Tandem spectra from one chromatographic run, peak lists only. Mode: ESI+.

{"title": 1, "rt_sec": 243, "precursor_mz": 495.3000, "Mz": [73.0307,80.0569,87.0463,89.0610,99.0451,101.0245,102.0688,124.0815,133.0866,144.0783,145.0503,155.1003,174.0735,177.1130,218.1000,221.1385,233.1048,468.2158], "intensity": [6.9,6.9,9.9,60.8,15.9,6.5,14.7,11.1,64.2,9.1,100.0,9.9,7.5,25.2,7.1,6.9,7.1,11.7]}

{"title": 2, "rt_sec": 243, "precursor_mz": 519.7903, "Mz": [89.0610,99.0452,101.0240,124.0812,133.0866,144.0779,145.0504,146.0534,166.0912,174.0736,177.1129,196.0860,218.0999,221.1399,224.0819,233.1027,246.0945,472.2612], "intensity": [32.7,11.2,6.4,4.9,38.9,11.9,100.0,8.5,7.9,9.9,20.0,8.1,6.0,6.1,6.1,6.4,6.3,6.2]}

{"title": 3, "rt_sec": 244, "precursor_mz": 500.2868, "Mz": [73.0309,80.0565,87.0452,89.0610,99.0455,101.0240,102.0689,111.0741,124.0822,133.0872,145.0502,146.0534,146.0953,155.1003,177.1130,221.1412,289.1065,378.1955], "intensity": [13.2,14.7,7.8,38.1,11.5,7.7,22.7,5.6,19.9,51.1,100.0,7.3,8.4,7.1,17.2,2.9,5.9,6.1]}

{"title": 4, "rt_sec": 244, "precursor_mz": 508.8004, "Mz": [73.0306,87.0455,89.0612,99.0447,101.0241,102.0689,124.0815,133.0868,144.0772,145.0502,146.0533,146.0946,155.0998,177.1131,189.0763,221.1401,233.1026,277.1294], "intensity": [3.4,4.2,32.0,12.2,5.3,6.3,8.1,44.3,5.7,100.0,6.9,3.6,4.1,19.3,5.8,4.9,6.0,3.2]}

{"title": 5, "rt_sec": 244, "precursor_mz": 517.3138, "Mz": [89.0612,99.0448,101.0237,124.0818,133.0869,144.0780,145.0502,146.0544,166.0910,174.0739,177.1129,196.0869,221.1392,224.0819,233.1030,246.0947,251.0798,277.0979], "intensity": [30.2,11.4,5.6,5.4,43.0,14.2,100.0,5.8,7.2,10.9,23.3,6.9,5.4,5.5,5.9,5.7,5.6,6.8]}

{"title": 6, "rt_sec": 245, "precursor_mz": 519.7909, "Mz": [73.0304,80.0563,87.0455,89.0607,99.0455,101.0237,102.0689,124.0821,133.0867,144.0778,145.0505,146.0536,146.0951,155.1002,166.0913,174.0739,177.1125,196.0868], "intensity": [7.6,8.0,6.6,36.3,12.9,5.3,17.4,13.7,46.7,5.9,100.0,6.1,5.5,6.1,3.9,3.7,19.9,3.8]}

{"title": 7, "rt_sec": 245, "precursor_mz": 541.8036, "Mz": [89.0611,99.0449,102.0687,124.0817,133.0868,144.0781,145.0502,146.0541,166.0911,174.0738,177.1132,188.1043,196.0866,221.1393,233.1029,246.0951,268.1085,494.2743], "intensity": [29.0,8.3,4.4,7.1,44.9,18.0,100.0,8.0,10.0,8.4,26.1,5.4,6.2,8.0,8.2,6.5,4.4,6.6]}

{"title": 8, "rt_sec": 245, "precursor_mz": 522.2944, "Mz": [73.0307,80.0556,87.0454,89.0610,99.0451,101.0242,102.0687,111.0746,124.0814,133.0866,134.0900,145.0503,146.0529,146.0946,155.1004,177.1134,221.1400,233.1024], "intensity": [10.1,10.5,6.2,34.6,15.8,6.5,20.1,4.6,17.7,55.0,3.8,100.0,7.7,7.0,7.4,18.7,3.3,3.5]}

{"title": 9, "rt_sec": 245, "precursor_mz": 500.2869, "Mz": [73.0313,80.0566,89.0605,99.0442,101.0253,102.0687,124.0807,133.0869,142.9423,145.0497,146.0564,146.0942,155.1008,177.1133,180.1042,277.0945,378.1966,379.2009], "intensity": [8.5,23.6,44.7,13.0,7.8,22.1,15.9,42.0,6.8,100.0,6.1,8.8,10.9,14.8,8.0,6.1,47.5,15.5]}

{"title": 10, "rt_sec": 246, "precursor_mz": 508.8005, "Mz": [73.0307,87.0473,89.0609,99.0445,102.0690,124.0796,131.0707,133.0866,134.0910,137.0605,145.0506,146.0530,155.0714,159.0964,177.1138,180.1004,221.1392,507.2912], "intensity": [8.0,11.3,62.9,18.0,12.2,8.9,5.7,71.5,5.8,6.8,100.0,12.3,7.8,6.5,28.5,6.5,8.7,7.2]}

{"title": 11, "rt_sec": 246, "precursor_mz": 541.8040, "Mz": [89.0611,99.0445,101.0248,102.0690,124.0809,133.0868,144.0782,145.0505,146.0537,166.0911,174.0738,177.1132,196.0865,221.1402,233.1030,246.0948,268.1082,494.2750], "intensity": [33.2,12.0,5.5,6.0,5.4,48.6,14.2,100.0,8.1,10.4,6.4,27.5,7.3,6.5,5.9,5.4,4.9,5.7]}

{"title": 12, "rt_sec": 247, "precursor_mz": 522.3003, "Mz": [73.0305,80.0566,87.0448,89.0610,90.0654,99.0451,101.0238,102.0690,111.0743,124.0814,133.0866,134.0901,145.0500,146.0533,146.0949,155.1007,177.1133,481.2635], "intensity": [12.0,10.9,7.6,41.3,2.7,14.1,4.7,19.8,5.2,21.6,58.7,3.3,100.0,6.9,7.9,9.6,20.2,2.5]}

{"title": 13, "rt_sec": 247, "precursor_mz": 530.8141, "Mz": [73.0303,80.0567,87.0453,89.0611,99.0453,101.0250,102.0695,124.0814,133.0867,145.0504,146.0534,146.0952,155.1019,177.1130,189.0769,221.1393,233.1030,525.2905], "intensity": [4.9,4.4,5.5,34.7,11.8,7.4,5.9,8.3,40.7,100.0,6.8,4.3,4.3,24.3,3.9,5.4,7.5,5.4]}

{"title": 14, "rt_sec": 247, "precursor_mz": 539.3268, "Mz": [73.0310,87.0461,89.0608,99.0449,102.0686,124.0825,133.0867,134.0899,144.0782,145.0505,146.0540,146.0951,155.0998,177.1132,221.1389,233.1037,268.1080,481.2660], "intensity": [6.5,8.4,48.4,10.2,14.4,8.6,68.8,5.4,11.6,100.0,5.0,6.4,5.4,32.6,7.8,6.3,5.1,5.1]}

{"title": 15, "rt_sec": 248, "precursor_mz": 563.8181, "Mz": [89.0612,99.0451,133.0872,144.0786,145.0507,146.0540,166.0916,174.0740,177.1133,188.1048,196.0876,221.1398,233.1039,246.0962,277.1287,337.1089,516.2882,561.9735], "intensity": [27.6,7.3,43.4,15.8,100.0,7.6,11.6,6.5,26.6,5.4,5.5,9.4,8.1,6.3,5.0,5.3,4.9,4.8]}

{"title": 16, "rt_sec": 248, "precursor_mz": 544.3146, "Mz": [73.0310,80.0569,87.0459,89.0613,99.0458,101.0244,102.0690,124.0823,133.0875,134.0904,145.0508,146.0536,146.0957,155.1004,177.1134,233.0803,337.1067,338.1093], "intensity": [8.8,16.5,8.2,45.3,13.6,5.3,26.5,22.3,63.1,4.7,100.0,8.4,7.4,8.5,21.3,8.1,56.0,6.3]}

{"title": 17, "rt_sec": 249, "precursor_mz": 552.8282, "Mz": [80.0561,87.0458,89.0612,99.0454,101.0244,102.0690,124.0818,133.0867,144.0779,145.0507,146.0544,146.0951,155.1018,166.0907,177.1133,189.0770,221.1403,233.1033], "intensity": [4.2,5.4,31.2,11.4,4.3,7.5,9.5,50.5,5.9,100.0,6.8,5.6,4.7,3.2,24.4,4.3,4.8,7.1]}

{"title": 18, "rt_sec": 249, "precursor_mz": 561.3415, "Mz": [89.0613,99.0459,102.0687,124.0824,133.0869,144.0779,145.0505,146.0539,166.0922,174.0749,177.1131,188.1044,196.0867,221.1400,233.1050,246.0958,268.1094,337.1074], "intensity": [34.5,9.5,6.4,8.5,51.1,13.1,100.0,5.7,8.7,6.5,28.1,6.1,6.4,9.0,7.1,5.8,5.8,15.5]}

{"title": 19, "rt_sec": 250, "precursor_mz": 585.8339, "Mz": [89.0615,99.0458,133.0876,144.0791,145.0514,146.0548,166.0929,174.0752,177.1145,188.1056,189.0776,221.1407,233.1051,343.1697,344.1722,464.2243,465.2313,538.3051], "intensity": [14.3,3.5,22.1,8.1,45.8,3.5,5.8,2.8,12.6,3.2,2.6,3.8,4.0,100.0,21.0,8.9,8.0,2.7]}

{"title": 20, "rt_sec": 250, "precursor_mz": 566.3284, "Mz": [73.0305,80.0567,87.0461,89.0617,99.0453,101.0249,102.0697,124.0824,133.0878,144.0795,145.0512,146.0550,146.0957,155.1016,177.1140,221.1409,233.1054,337.1087], "intensity": [7.9,9.0,6.3,33.2,9.7,4.0,19.7,19.6,59.1,5.1,100.0,7.5,7.8,9.8,23.9,4.4,4.4,6.3]}

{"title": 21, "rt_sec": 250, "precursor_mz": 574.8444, "Mz": [87.0463,89.0617,99.0461,101.0253,102.0698,124.0827,133.0877,144.0790,145.0514,146.0552,146.0951,155.1014,177.1145,189.0779,221.1409,233.1051,277.1324,365.1410], "intensity": [4.9,29.2,11.1,5.3,6.3,8.5,50.0,8.0,100.0,6.8,5.6,6.5,25.4,5.6,5.3,8.2,4.9,10.5]}

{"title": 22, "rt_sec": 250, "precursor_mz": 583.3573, "Mz": [89.0614,99.0461,124.0825,133.0878,144.0793,145.0514,146.0548,166.0925,174.0750,177.1139,188.1062,221.1408,233.1045,246.0967,343.1697,344.1732,464.2246,465.2312], "intensity": [28.5,6.7,6.2,51.7,17.2,100.0,7.3,10.0,6.4,31.7,6.8,8.5,10.9,6.8,67.4,5.9,7.4,6.1]}

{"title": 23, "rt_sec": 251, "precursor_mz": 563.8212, "Mz": [73.0316,80.0571,87.0456,89.0614,99.0457,101.0256,102.0696,124.0826,133.0879,144.0788,145.0513,146.0552,146.0963,155.1016,177.1145,221.1411,233.1046,337.1092], "intensity": [9.9,10.2,9.2,40.8,8.5,5.2,22.3,20.7,62.5,4.6,100.0,3.9,7.1,10.6,25.4,4.8,4.9,11.8]}

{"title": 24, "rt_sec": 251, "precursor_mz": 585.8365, "Mz": [87.0464,89.0620,99.0460,102.0699,124.0832,133.0879,144.0795,145.0517,146.0959,155.1018,166.0924,177.1146,221.1415,233.1054,343.1700,344.1743,464.2263,465.2308], "intensity": [5.2,36.4,8.4,8.7,10.5,55.3,11.6,100.0,5.2,6.6,6.2,22.6,6.2,6.4,93.2,18.4,9.5,9.0]}

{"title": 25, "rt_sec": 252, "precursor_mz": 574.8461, "Mz": [87.0453,89.0620,99.0459,101.0251,102.0698,124.0823,133.0881,144.0790,145.0516,146.0556,146.0957,155.1009,177.1144,221.1417,233.1042,337.1092,365.1422,366.1450], "intensity": [5.8,32.8,8.4,5.3,9.1,8.9,52.7,10.0,100.0,7.5,5.7,4.9,24.0,5.5,8.4,10.9,40.4,6.1]}

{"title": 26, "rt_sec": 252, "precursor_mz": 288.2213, "Mz": [85.0305,86.0335,91.0578,103.0555,121.0644,127.1158,129.0814,144.1040,145.1060,145.1223,229.1455,230.1494,288.2197], "intensity": [100.0,5.0,1.3,1.2,1.2,3.8,2.2,12.9,2.1,1.7,8.1,1.4,16.2]}

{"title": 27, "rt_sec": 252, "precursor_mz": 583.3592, "Mz": [73.0309,80.0573,87.0469,89.0619,99.0459,102.0693,124.0831,133.0880,144.0794,145.0516,155.1023,177.1142,221.1419,233.1063,246.0955,343.1711,344.1732,464.2238], "intensity": [5.8,6.1,8.0,49.8,11.5,16.1,12.7,65.1,13.0,100.0,7.0,28.8,6.1,6.9,6.5,66.2,6.2,8.3]}

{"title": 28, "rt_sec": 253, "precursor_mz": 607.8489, "Mz": [89.0619,99.0460,102.0700,124.0827,133.0878,144.0794,145.0515,146.0552,155.1016,166.0926,177.1144,188.1061,189.0781,196.0878,221.1411,233.1052,246.0957,277.1324], "intensity": [33.2,7.9,5.6,7.0,48.9,15.8,100.0,6.9,4.8,12.2,27.4,7.5,6.1,4.8,9.1,9.1,5.0,5.8]}

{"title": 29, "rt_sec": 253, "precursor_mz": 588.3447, "Mz": [73.0306,80.0572,87.0463,89.0620,99.0462,102.0695,124.0828,133.0880,145.0515,146.0563,146.0961,155.1016,177.1145,233.1043,343.1696,344.1727,464.2250,465.2308], "intensity": [9.3,14.7,9.0,48.7,10.2,26.3,25.0,76.5,100.0,7.5,12.5,10.3,28.0,4.8,60.6,13.0,7.2,6.0]}

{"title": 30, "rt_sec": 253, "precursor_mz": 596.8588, "Mz": [87.0463,89.0618,99.0458,102.0699,124.0828,131.0721,133.0879,144.0791,145.0515,146.0550,146.0966,155.1024,166.0920,177.1144,189.0781,221.1413,233.1052,277.1328], "intensity": [4.7,36.2,9.7,9.3,7.5,3.4,54.0,7.1,100.0,6.0,3.8,5.7,4.2,25.2,6.1,7.2,6.8,4.6]}

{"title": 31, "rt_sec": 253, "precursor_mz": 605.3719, "Mz": [87.0452,89.0616,99.0459,102.0696,124.0828,133.0880,144.0796,145.0516,146.0546,155.1010,166.0928,177.1141,188.1069,189.0785,221.1411,233.1042,246.0972,277.1325], "intensity": [5.2,30.9,10.3,8.6,11.3,61.7,15.1,100.0,5.8,5.4,9.9,30.9,5.0,5.0,10.9,9.7,4.9,6.2]}

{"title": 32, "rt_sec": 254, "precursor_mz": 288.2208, "Mz": [85.0308,86.0338,103.0560,105.0365,105.0715,107.0878,121.0668,127.1123,129.0792,144.1036,149.0612,167.1564,197.0141,229.1474,288.2193], "intensity": [100.0,4.6,3.8,4.8,6.0,3.8,19.2,4.2,5.2,6.8,4.5,21.2,4.1,15.2,19.3]}

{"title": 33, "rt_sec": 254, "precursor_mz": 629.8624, "Mz": [89.0618,99.0464,124.0828,133.0879,144.0791,145.0514,146.0547,155.1020,166.0925,177.1144,188.1060,189.0780,196.0888,210.1195,221.1414,233.1048,277.1322,582.3312], "intensity": [31.1,6.8,5.3,50.0,19.6,100.0,7.1,4.1,12.4,30.0,8.2,5.7,4.7,4.4,9.2,9.7,5.9,4.4]}

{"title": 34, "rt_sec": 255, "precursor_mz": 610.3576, "Mz": [73.0309,80.0569,87.0463,89.0619,99.0458,102.0700,111.0746,124.0828,133.0880,134.0909,144.0794,145.0512,146.0548,146.0964,155.1019,177.1139,221.1411,233.1053], "intensity": [9.0,11.9,7.5,38.0,11.1,29.0,3.9,26.2,70.3,4.1,5.7,100.0,6.8,12.2,14.0,29.9,5.3,5.6]}

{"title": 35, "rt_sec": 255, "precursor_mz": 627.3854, "Mz": [87.0465,89.0616,99.0460,102.0692,124.0823,133.0880,144.0794,145.0515,146.0550,146.0962,155.1012,166.0920,177.1142,188.1062,189.0788,221.1408,233.1035,624.0421], "intensity": [6.2,30.6,6.7,7.6,8.9,54.5,17.8,100.0,5.6,6.0,6.5,11.6,27.8,6.1,5.3,10.6,8.1,10.5]}

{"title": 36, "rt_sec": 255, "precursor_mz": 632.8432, "Mz": [80.0571,87.0468,89.0618,99.0458,102.0696,124.0824,133.0878,144.0796,145.0516,146.0553,146.0962,155.1015,166.0919,177.1144,188.1060,221.1418,233.1057,632.8440], "intensity": [5.9,6.3,34.3,7.0,17.1,13.8,65.5,14.1,100.0,7.4,9.3,9.4,9.4,28.7,5.8,6.9,8.2,96.2]}

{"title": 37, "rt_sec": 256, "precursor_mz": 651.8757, "Mz": [87.0461,89.0618,99.0454,102.0696,124.0824,133.0879,144.0791,145.0514,146.0545,166.0922,177.1145,188.1054,189.0781,221.1417,233.1048,277.1320,337.1091,338.1121], "intensity": [4.7,30.5,7.9,5.6,5.6,48.6,20.4,100.0,7.5,13.7,28.8,7.7,7.0,9.1,9.5,6.2,91.7,20.3]}

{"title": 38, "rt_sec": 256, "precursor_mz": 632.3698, "Mz": [73.0314,80.0571,87.0464,89.0618,99.0457,102.0698,124.0824,133.0878,134.0913,144.0787,145.0513,146.0546,146.0960,155.1015,177.1143,189.0779,221.1414,233.1051], "intensity": [7.3,8.5,6.3,43.3,8.9,23.4,24.2,72.8,4.7,7.2,100.0,7.3,12.0,13.6,32.4,5.1,5.7,6.6]}

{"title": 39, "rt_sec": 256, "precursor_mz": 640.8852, "Mz": [87.0455,89.0618,99.0464,102.0697,124.0826,133.0877,134.0917,144.0791,145.0514,146.0553,146.0958,155.1009,166.0920,177.1142,189.0776,221.1409,233.1051,277.1320], "intensity": [4.5,36.3,8.5,8.7,11.0,56.4,4.1,12.3,100.0,7.0,5.1,8.8,5.9,32.1,6.8,7.7,10.7,5.8]}

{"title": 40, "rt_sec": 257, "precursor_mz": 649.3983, "Mz": [89.0617,99.0459,102.0700,124.0823,133.0878,144.0794,145.0514,149.0621,155.1016,166.0930,177.1146,188.1051,189.0778,221.1407,233.1052,277.1310,337.1090,338.1123], "intensity": [22.5,3.9,3.4,5.9,40.0,12.2,70.3,3.8,4.1,9.3,24.0,4.8,4.6,6.3,7.0,4.1,100.0,15.4]}

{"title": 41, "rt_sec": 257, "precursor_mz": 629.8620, "Mz": [73.0305,80.0566,87.0469,89.0614,99.0459,102.0700,124.0829,133.0877,144.0787,145.0515,146.0548,146.0962,155.1010,166.0914,177.1139,189.0782,221.1406,233.1044], "intensity": [8.0,9.6,9.5,43.5,10.5,19.6,24.1,75.5,6.6,100.0,7.0,10.4,10.4,4.5,29.2,5.9,8.7,6.0]}

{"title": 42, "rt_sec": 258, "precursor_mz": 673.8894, "Mz": [89.0618,99.0457,102.0684,124.0821,133.0878,144.0793,145.0513,146.0550,155.1011,166.0921,177.1143,188.1051,189.0778,210.1182,221.1411,233.1050,277.1331,365.1415], "intensity": [29.6,7.6,3.9,5.4,47.0,19.7,100.0,6.0,4.8,15.1,27.5,8.2,7.1,4.4,9.0,10.9,7.0,4.9]}

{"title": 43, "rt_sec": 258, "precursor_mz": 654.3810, "Mz": [80.0570,87.0457,89.0613,99.0459,102.0696,124.0827,133.0875,144.0788,145.0514,146.0964,155.1012,166.0924,177.1144,221.1419,233.1048,337.1095,338.1127,339.1140], "intensity": [6.1,4.4,25.1,6.2,14.4,15.4,46.6,6.3,69.7,8.3,7.9,4.7,21.0,5.5,5.6,100.0,23.1,4.4]}

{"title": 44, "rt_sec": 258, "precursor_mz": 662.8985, "Mz": [87.0464,89.0615,99.0451,102.0687,124.0823,133.0878,134.0913,144.0795,145.0513,146.0551,146.0959,155.1017,166.0925,177.1143,189.0777,221.1407,233.1038,277.1307], "intensity": [5.7,35.3,8.5,6.1,12.6,62.1,5.5,12.1,100.0,6.4,7.9,8.3,7.4,32.4,7.7,10.4,9.4,5.8]}

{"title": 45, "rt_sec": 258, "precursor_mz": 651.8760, "Mz": [80.0573,87.0463,89.0619,99.0461,102.0700,124.0823,133.0877,144.0782,145.0514,146.0555,146.0960,155.1017,177.1143,221.1405,233.1041,337.1090,338.1125,339.1164], "intensity": [3.4,2.5,14.6,3.3,7.6,8.5,26.1,2.3,37.0,2.8,4.1,4.5,11.0,3.3,2.3,100.0,21.5,3.0]}

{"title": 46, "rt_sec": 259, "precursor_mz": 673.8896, "Mz": [80.0567,87.0462,89.0618,99.0466,102.0699,124.0828,133.0876,144.0787,145.0513,146.0547,146.0963,155.1015,166.0933,177.1148,221.1415,233.1050,277.1308,365.1409], "intensity": [6.1,7.6,38.2,7.9,15.4,16.1,65.7,9.2,100.0,6.7,9.3,7.4,9.4,29.4,8.3,8.2,6.2,7.7]}

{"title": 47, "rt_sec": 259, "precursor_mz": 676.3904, "Mz": [87.0459,89.0616,99.0463,102.0692,124.0829,133.0877,144.0796,145.0514,146.0547,146.0959,155.1013,166.0924,177.1146,221.1408,233.1041,337.1096,365.1406,366.1448], "intensity": [6.3,36.4,6.1,12.9,17.1,66.3,9.2,100.0,6.7,11.1,12.9,7.7,30.6,8.8,9.0,26.6,51.2,6.9]}

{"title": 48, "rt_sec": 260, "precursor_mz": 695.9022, "Mz": [89.0616,99.0453,124.0828,133.0876,144.0789,145.0512,146.0545,146.0962,155.1001,166.0924,175.0977,177.1140,188.1059,189.0779,210.1181,221.1411,233.1039,277.1309], "intensity": [27.4,4.8,6.0,55.9,17.6,100.0,5.9,5.6,5.0,14.7,4.0,25.1,10.2,7.8,5.5,10.0,10.3,5.7]}

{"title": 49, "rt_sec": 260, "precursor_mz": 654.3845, "Mz": [80.0575,87.0466,89.0617,102.0691,124.0811,133.0876,145.0514,146.0544,146.0965,177.1140,204.0907,233.0792,337.1086,338.1120,339.1161], "intensity": [1.1,1.2,4.6,3.2,2.5,7.0,10.0,1.0,1.0,3.8,1.1,1.3,100.0,28.2,4.1]}

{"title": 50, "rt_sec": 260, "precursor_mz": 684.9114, "Mz": [87.0466,89.0618,99.0457,102.0691,124.0823,133.0874,144.0793,145.0515,146.0544,146.0959,155.1012,166.0917,177.1142,189.0774,221.1404,233.1048,277.1312,371.1161], "intensity": [5.6,32.7,6.1,10.4,8.3,52.1,8.2,100.0,4.6,6.0,6.0,8.2,29.5,6.7,6.5,9.8,5.3,4.2]}

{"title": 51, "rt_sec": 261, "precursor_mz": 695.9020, "Mz": [80.0573,87.0467,89.0616,99.0457,102.0696,124.0821,133.0874,144.0787,145.0512,146.0538,146.0959,155.1012,166.0920,177.1140,189.0765,221.1405,233.1047,277.1307], "intensity": [5.2,6.2,35.7,7.5,10.1,11.8,60.5,17.2,100.0,5.0,11.5,7.1,10.9,33.8,6.2,9.0,8.2,5.2]}

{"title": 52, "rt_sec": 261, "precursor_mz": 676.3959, "Mz": [80.0573,89.0617,102.0690,124.0823,133.0878,144.0784,145.0516,146.0548,146.0946,155.1030,163.0758,177.1145,221.1421,335.1860,337.1082,338.1128,365.1401,366.1435], "intensity": [5.1,28.0,15.1,14.3,47.2,4.5,56.0,5.9,6.0,7.2,5.8,17.8,4.6,5.5,55.3,8.8,100.0,15.6]}

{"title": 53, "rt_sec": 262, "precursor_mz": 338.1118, "Mz": [105.0362,121.0691,130.0673,167.0713,178.1243,179.0036,197.0182,215.0232,250.1922,285.0706,320.2245,335.1863,336.1914,336.2602,338.1125], "intensity": [33.4,16.9,12.6,11.4,11.6,18.5,22.9,22.4,11.4,13.2,18.5,27.6,100.0,12.3,87.4]}

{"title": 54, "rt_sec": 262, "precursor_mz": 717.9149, "Mz": [87.0466,89.0618,99.0455,102.0696,133.0876,134.0912,144.0786,145.0515,146.0538,146.0945,155.0999,166.0922,177.1139,188.1043,189.0771,221.1406,233.1034,277.1301], "intensity": [4.5,29.8,5.5,6.8,61.4,5.4,19.0,100.0,5.9,6.7,6.6,17.2,33.3,9.2,8.2,9.2,12.4,8.1]}

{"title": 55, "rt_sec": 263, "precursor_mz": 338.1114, "Mz": [105.0335,107.0860,121.0658,133.1026,145.1051,155.1060,163.0374,167.0711,168.0747,190.0966,197.0180,215.0253,259.0904,335.1848,336.1887,338.1116], "intensity": [36.6,10.5,28.0,13.7,10.8,10.6,11.7,31.2,11.5,13.4,21.0,28.3,14.2,27.3,48.8,100.0]}

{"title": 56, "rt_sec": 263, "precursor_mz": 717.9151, "Mz": [87.0467,89.0615,99.0443,102.0693,124.0828,133.0871,134.0914,144.0791,145.0508,146.0560,146.0955,155.1017,177.1144,188.1063,199.1268,221.1392,233.1042,277.1302], "intensity": [6.1,44.2,8.2,19.5,15.4,74.5,5.2,10.0,100.0,4.7,11.2,7.1,34.8,5.4,7.2,11.8,9.7,6.2]}

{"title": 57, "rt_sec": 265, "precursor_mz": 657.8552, "Mz": [89.0616,99.0460,101.0252,102.0691,124.0817,133.0872,144.0798,145.0509,146.0550,146.0952,166.0914,177.1133,189.0754,233.1043,238.1134,313.1653,365.1406,654.3554], "intensity": [11.8,7.1,4.9,8.5,6.1,21.0,4.7,100.0,6.8,5.1,5.9,10.4,6.7,13.6,5.5,7.2,9.5,5.6]}

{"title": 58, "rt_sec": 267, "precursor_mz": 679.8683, "Mz": [80.0569,89.0618,99.0459,102.0692,124.0822,133.0874,145.0509,146.0948,177.1137,233.1022,261.1135,337.1080,338.1118,365.1403,365.1905,366.1431,367.1476,677.3651], "intensity": [2.8,9.3,4.0,6.0,4.1,13.1,62.5,4.4,5.1,4.4,4.6,56.3,11.7,100.0,2.8,24.0,3.4,3.4]}

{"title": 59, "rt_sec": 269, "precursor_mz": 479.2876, "Mz": [133.1028,145.1013,159.1188,253.1981,255.2124,283.2445,297.1251,318.1634,346.1601,351.1664,377.1765,381.3212,390.1836,405.1709,418.1812,450.2083,451.2101,479.2844], "intensity": [34.5,20.5,25.6,26.8,21.8,21.9,27.0,41.0,30.1,29.7,37.3,29.3,44.4,26.6,22.1,100.0,26.2,65.5]}

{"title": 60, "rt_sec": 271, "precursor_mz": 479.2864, "Mz": [105.0347,163.0766,164.0794,239.1299,253.1985,283.2468,297.1292,318.1624,377.1744,379.3169,381.3158,390.1853,405.1719,418.1785,450.2094,451.2097,477.2817,479.2866], "intensity": [22.1,100.0,14.5,15.2,4.9,4.9,7.1,10.4,6.7,14.0,5.0,7.9,7.0,6.4,25.8,7.1,8.1,8.6]}

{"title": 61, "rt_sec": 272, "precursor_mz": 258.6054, "Mz": [77.0411,95.0505,105.0350,106.0381,160.9931,163.0764,164.0805,179.0031,191.0610,193.0193,197.0140,198.0156,209.0715,211.0292,215.0246,216.0271,229.0403,233.0346], "intensity": [3.3,4.8,100.0,10.5,11.5,32.2,4.5,25.8,3.6,2.7,47.5,4.8,2.7,4.5,70.4,7.5,3.7,4.8]}

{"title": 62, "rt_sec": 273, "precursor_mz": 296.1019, "Mz": [95.0510,105.0349,105.0689,106.0365,149.0611,151.0743,160.9941,163.0765,179.0028,180.0065,183.1211,195.1884,197.0132,198.0176,215.0249,216.0259], "intensity": [7.4,100.0,4.5,6.2,33.6,6.1,12.6,44.5,25.2,4.3,4.5,4.4,38.4,5.0,74.8,4.5]}

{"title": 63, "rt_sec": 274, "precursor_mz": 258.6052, "Mz": [77.0412,95.0508,105.0348,106.0388,131.0043,151.0299,160.9926,163.0768,164.0802,179.0036,191.0623,197.0136,198.0180,211.0283,215.0241,216.0275,229.0402,233.0353], "intensity": [3.3,5.7,100.0,8.9,2.2,2.7,10.7,33.4,3.2,21.1,2.4,43.1,3.3,3.1,65.8,5.7,4.4,4.2]}

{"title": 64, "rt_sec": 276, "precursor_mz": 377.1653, "Mz": [105.0346,149.0603,160.9921,179.0027,191.0609,197.0134,197.0852,206.0910,209.0697,215.0244,216.0275,255.0572,258.1038,259.1074,277.0771,295.0876,296.0905,313.0975], "intensity": [21.8,4.2,9.8,19.8,11.3,38.0,18.5,6.2,13.0,62.5,5.4,4.9,100.0,5.2,6.1,39.2,7.4,24.8]}

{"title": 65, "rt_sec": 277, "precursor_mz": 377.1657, "Mz": [105.0350,145.0715,160.9929,179.0029,191.0610,197.0137,197.0849,206.0899,209.0700,215.0243,216.0269,255.0553,258.1035,259.1060,277.0767,295.0879,296.0908,313.0981], "intensity": [24.3,7.7,9.1,23.0,11.5,43.5,23.3,10.7,10.4,65.7,4.7,5.1,100.0,5.5,8.4,47.7,6.5,27.8]}

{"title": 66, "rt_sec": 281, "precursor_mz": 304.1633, "Mz": [79.0549,105.0347,121.0637,149.0628,160.9936,179.0021,191.0633,197.0130,209.0738,211.0633,215.0234,229.0766,231.0927,243.0927,247.0866,269.1090,271.1238,287.1206], "intensity": [10.9,59.0,10.5,10.6,25.3,33.7,17.7,54.5,12.6,14.1,100.0,24.0,26.0,16.5,40.9,33.0,13.0,60.4]}

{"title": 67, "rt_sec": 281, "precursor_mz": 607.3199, "Mz": [180.1029,247.0876,261.1107,262.1157,269.1067,287.1188,301.1561,302.1587,351.1878,365.1391,366.1429,367.1453,369.1980,370.1996,387.2083,388.2109,389.2111,607.3207], "intensity": [8.2,5.9,9.3,6.0,5.1,6.3,6.8,4.3,9.0,14.9,18.5,5.2,40.4,6.4,100.0,21.7,4.3,8.1]}

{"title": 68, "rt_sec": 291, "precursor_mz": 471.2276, "Mz": [121.0642,145.1022,159.1163,180.1018,233.0794,245.0701,259.0930,261.1110,262.1148,263.0828,273.1029,274.1063,291.1128,292.1183,371.2596,372.2657,397.3099,415.3209], "intensity": [6.0,6.3,5.8,10.5,28.4,9.6,14.0,100.0,17.3,5.6,21.1,5.1,52.0,6.6,16.6,6.8,7.4,9.4]}

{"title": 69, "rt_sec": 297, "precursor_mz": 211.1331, "Mz": [77.0414,79.0561,81.0720,84.9604,91.0547,93.0706,95.0503,95.0850,105.0345,105.0680,106.0391,149.0601,150.0638,181.0539], "intensity": [4.5,1.8,1.6,1.5,2.6,2.0,10.4,2.3,100.0,1.5,3.3,45.2,5.0,1.6]}

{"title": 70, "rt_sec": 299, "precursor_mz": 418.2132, "Mz": [105.0345,130.0656,131.0701,149.0610,166.0865,167.0919,175.1094,180.1025,233.0814,235.1212,277.1312,280.1200,295.1441,296.1476,297.1490,301.1525,415.2995,416.2925], "intensity": [1.4,24.7,4.3,1.6,28.2,3.2,1.5,5.2,3.1,1.5,2.2,2.6,100.0,17.0,2.2,1.6,2.6,1.5]}

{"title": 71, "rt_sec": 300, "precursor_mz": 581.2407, "Mz": [201.1271,247.0875,267.1595,285.1200,297.1228,299.1367,337.1015,458.1720,463.2019,508.2072,509.2105,521.2252,522.2263,523.2189,553.2443,554.2499,579.3523,581.2404], "intensity": [3.1,3.1,4.7,2.9,5.4,4.2,5.4,3.4,3.5,6.8,4.7,2.8,4.5,5.1,4.1,3.1,9.1,100.0]}

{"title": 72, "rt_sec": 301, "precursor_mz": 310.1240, "Mz": [71.0145,82.9910,86.9905,100.0218,105.0347,116.0172,117.0193,118.0322,120.0290,121.1030,166.9563,167.9590,168.9535,184.9402,184.9659,293.2124], "intensity": [10.6,1.1,2.3,9.8,1.6,35.2,1.2,24.9,1.0,1.0,100.0,3.9,4.1,1.0,7.1,1.1]}

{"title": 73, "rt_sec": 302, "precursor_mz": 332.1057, "Mz": [105.0341,139.1120,140.0137,141.0163,149.0598,150.0636,177.0284,195.0393,215.0239,258.1855,332.1063], "intensity": [23.0,1.0,14.9,1.2,100.0,7.3,8.4,1.4,1.4,1.1,2.0]}

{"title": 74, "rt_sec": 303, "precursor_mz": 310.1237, "Mz": [71.0145,81.0699,86.9912,93.0715,100.0221,105.0341,107.0846,109.1005,116.0166,117.0205,118.0320,133.0989,147.1155,166.9563,167.9603,168.9530,184.9666,275.2000], "intensity": [13.9,1.8,3.1,2.4,11.8,4.9,2.5,2.3,37.9,2.8,23.8,1.9,2.0,100.0,4.6,4.9,7.6,1.9]}

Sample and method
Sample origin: Homo sapiens
Acquired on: maXis
Preparation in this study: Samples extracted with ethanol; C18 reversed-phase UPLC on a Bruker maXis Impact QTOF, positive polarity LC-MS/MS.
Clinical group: healthy late preterm infant
Material: feces
Method: C18 RP-UPLC maXis Impact positive mode
Repository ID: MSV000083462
